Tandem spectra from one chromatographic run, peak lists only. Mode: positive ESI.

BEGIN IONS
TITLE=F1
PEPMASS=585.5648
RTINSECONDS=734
283.2763 100
311.2932 78
226.9499 75
518.4829 45
583.5333 44
215.1855 36
325.1576 35
243.9418 33
582.5794 31
137.0529 30
274.2633 29
277.1431 29
284.2670 29
583.4225 26
135.0069 25
173.0779 25
257.2653 25
363.2503 25
198.0441 23
236.1424 23
305.1331 23
383.1908 23
583.9271 23
227.1431 22
419.1469 21
438.7912 21
312.3005 20
583.5931 20
229.0747 19
135.0901 19
518.3880 19
243.9695 17
519.2578 17
525.3260 17
362.9281 15
520.5140 15
END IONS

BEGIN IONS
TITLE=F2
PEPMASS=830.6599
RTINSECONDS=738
226.9510 100
830.6488 85
769.5166 50
362.9383 47
760.5158 46
490.8732 36
420.8828 35
226.9905 33
242.9242 31
184.8371 30
352.8978 30
422.8869 30
488.8713 28
366.8955 28
474.9423 28
726.1925 28
197.1471 27
216.9178 27
430.9152 27
508.2545 26
656.5541 26
737.4648 26
624.8445 25
827.7173 25
279.1605 24
403.2815 24
561.5244 24
755.7794 23
416.0344 22
518.4797 22
158.9642 22
358.2833 22
379.9126 22
828.5659 22
366.1949 21
380.9096 21
END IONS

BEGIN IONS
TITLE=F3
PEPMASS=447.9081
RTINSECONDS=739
178.9852 100
308.1150 51
307.1870 43
445.2394 42
429.2907 41
400.2357 40
259.0267 36
158.9658 35
226.9518 35
189.9831 34
387.2398 34
180.9848 33
401.2629 32
107.9665 31
211.0311 31
306.1456 31
175.9501 30
321.1609 28
273.7963 26
438.0175 26
193.0798 24
317.1635 22
311.1108 21
445.8741 18
END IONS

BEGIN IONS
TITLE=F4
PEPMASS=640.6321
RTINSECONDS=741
640.6227 100
226.9558 33
312.3262 21
158.9713 15
284.2854 13
311.3049 13
368.1073 13
175.9550 12
242.9312 11
302.2113 11
233.8953 11
447.9335 11
301.2094 11
323.0129 11
473.8281 10
502.4723 10
440.1422 10
328.3179 10
375.3549 10
533.4673 10
580.3568 10
283.2700 10
356.3388 10
227.9563 9
371.7722 9
161.0689 9
575.3748 9
595.3444 9
622.5887 9
280.2610 8
389.3083 8
325.0609 8
436.8561 8
294.9358 8
END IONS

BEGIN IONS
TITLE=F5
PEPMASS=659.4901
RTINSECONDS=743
591.4980 100
592.5034 45
226.9531 24
657.5799 19
593.5012 17
656.6140 15
610.8488 15
654.4004 15
657.6360 13
217.1980 13
594.5035 13
655.9429 12
657.5001 12
274.2837 12
502.4778 11
466.2227 11
293.0983 11
301.2067 11
276.9356 10
657.3853 10
580.2527 10
140.0475 10
326.1742 9
518.5173 9
461.3440 9
531.2337 9
557.5187 9
213.2153 9
478.2859 9
593.5563 9
136.0075 9
181.9954 9
338.9410 8
362.9208 8
591.5845 8
231.0634 8
END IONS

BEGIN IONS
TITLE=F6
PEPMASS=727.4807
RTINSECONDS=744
591.4951 100
592.5044 86
685.4355 86
226.9489 74
686.4359 70
687.4477 53
339.2933 48
591.5457 41
725.6783 36
189.1617 34
214.1544 33
420.8869 30
544.5045 30
296.9449 29
250.0972 29
362.9171 28
283.2631 28
138.0610 27
392.2903 27
477.1296 26
572.8884 26
90.9761 25
592.8588 25
186.1293 24
311.0197 24
592.3794 24
725.4801 23
216.9197 22
591.4116 21
619.5709 21
363.2170 21
389.8588 21
569.3757 21
184.0754 20
585.5596 20
158.9603 20
END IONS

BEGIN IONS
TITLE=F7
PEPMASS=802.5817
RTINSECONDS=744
226.9504 100
800.6457 61
362.9280 57
184.0770 52
743.4880 52
430.9174 50
458.6991 49
158.9672 41
352.8966 41
79.0948 39
259.9142 38
516.1682 36
276.2108 34
733.3227 33
702.6849 33
196.0706 32
265.9613 31
498.9020 31
742.5000 31
163.0137 30
397.2491 30
733.4921 30
471.2523 29
732.4774 29
741.5090 29
762.5367 29
800.7189 29
294.9393 28
354.8956 28
447.3748 28
462.2672 28
541.3438 28
486.3845 27
699.5988 27
702.8623 27
734.5027 27
END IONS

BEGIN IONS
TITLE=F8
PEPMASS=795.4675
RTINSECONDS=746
158.9649 100
226.9518 95
198.9752 15
791.9166 14
591.4945 14
136.1097 13
226.9941 13
543.6143 12
184.0737 12
160.9685 12
487.2276 12
791.0070 12
726.4830 12
229.0845 11
235.1449 11
793.6287 11
515.4460 11
529.4617 11
405.2976 11
185.0781 11
793.4086 10
730.4878 10
793.5281 10
793.9280 10
211.0227 9
269.9597 9
430.9025 9
126.0757 9
227.9485 9
656.6010 9
792.8317 9
792.9332 9
256.2655 8
421.2889 8
653.5568 8
735.5389 8
END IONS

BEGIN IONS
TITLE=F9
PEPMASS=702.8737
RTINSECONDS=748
226.9514 100
362.9257 30
135.0027 15
591.4952 12
321.1655 12
294.9413 11
430.9166 11
158.9633 9
179.1385 8
636.4029 8
401.1997 7
103.1384 6
438.2928 6
498.9267 6
211.8874 6
219.0577 6
430.8256 6
495.1089 6
485.4160 6
248.9032 6
591.5341 6
362.9710 5
699.9781 5
700.5519 5
132.9951 5
207.2031 5
133.9833 4
190.1122 4
363.1984 4
228.9563 4
474.3016 4
295.9494 4
635.5803 4
277.0579 4
END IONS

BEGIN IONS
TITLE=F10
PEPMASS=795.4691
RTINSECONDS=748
226.9506 100
158.9651 57
184.0731 15
177.9081 8
227.9580 7
586.5658 7
228.9551 6
122.8384 6
379.2737 6
624.8303 6
733.5119 6
130.1638 6
381.3411 6
257.2725 6
791.5587 6
453.9155 5
218.1637 5
729.6063 5
333.2349 5
522.1506 5
529.9239 5
792.5754 5
793.5150 5
405.3096 5
117.9696 5
571.3855 5
716.6203 5
725.5450 5
231.0938 4
708.6772 4
323.1748 4
519.3910 4
792.6523 4
591.4969 4
684.6604 4
793.6606 4
END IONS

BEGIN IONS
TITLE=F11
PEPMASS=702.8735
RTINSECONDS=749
226.9513 100
362.9264 65
430.9138 31
227.9586 18
294.9370 17
158.9633 13
700.6440 12
591.4792 11
428.0845 11
593.5082 9
82.9508 9
699.6354 9
151.1062 8
243.9423 7
492.5629 7
591.4865 7
176.9913 7
132.9905 7
501.0480 7
558.4327 7
127.9968 7
464.3009 7
226.1288 6
393.1925 6
592.5104 6
295.2305 6
430.9460 6
639.4269 6
683.5729 6
209.2178 6
226.8412 6
363.9344 6
433.3327 6
478.3254 6
700.8412 6
640.6043 6
END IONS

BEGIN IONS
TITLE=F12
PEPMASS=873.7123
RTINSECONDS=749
430.9118 100
591.4988 80
226.9476 72
871.6557 61
137.1069 45
185.0726 45
256.3004 43
228.1101 43
348.1425 43
700.6359 38
713.1050 38
179.0719 37
621.3817 36
309.1687 35
534.2409 34
816.6353 34
420.8968 33
580.4016 33
735.5204 33
771.3723 33
802.5474 33
803.5810 33
303.1534 32
531.3990 32
666.3044 32
735.6733 32
868.5497 32
815.6182 31
179.1145 30
242.9182 30
804.6043 30
158.9685 29
332.8609 29
341.2006 29
542.9272 29
615.5380 29
END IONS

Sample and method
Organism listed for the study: Bryozoan and Tunicates
Acquired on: maXis
Preparation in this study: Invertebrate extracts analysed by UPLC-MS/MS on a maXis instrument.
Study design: Extracts of bryozoan and tunicate invertebrates from a reef were profiled by UPLC-MS/MS for molecular networking.
Material: invertebrate extract (bryozoan or tunicate)
Method: UPLC-MS/MS, maXis
Project: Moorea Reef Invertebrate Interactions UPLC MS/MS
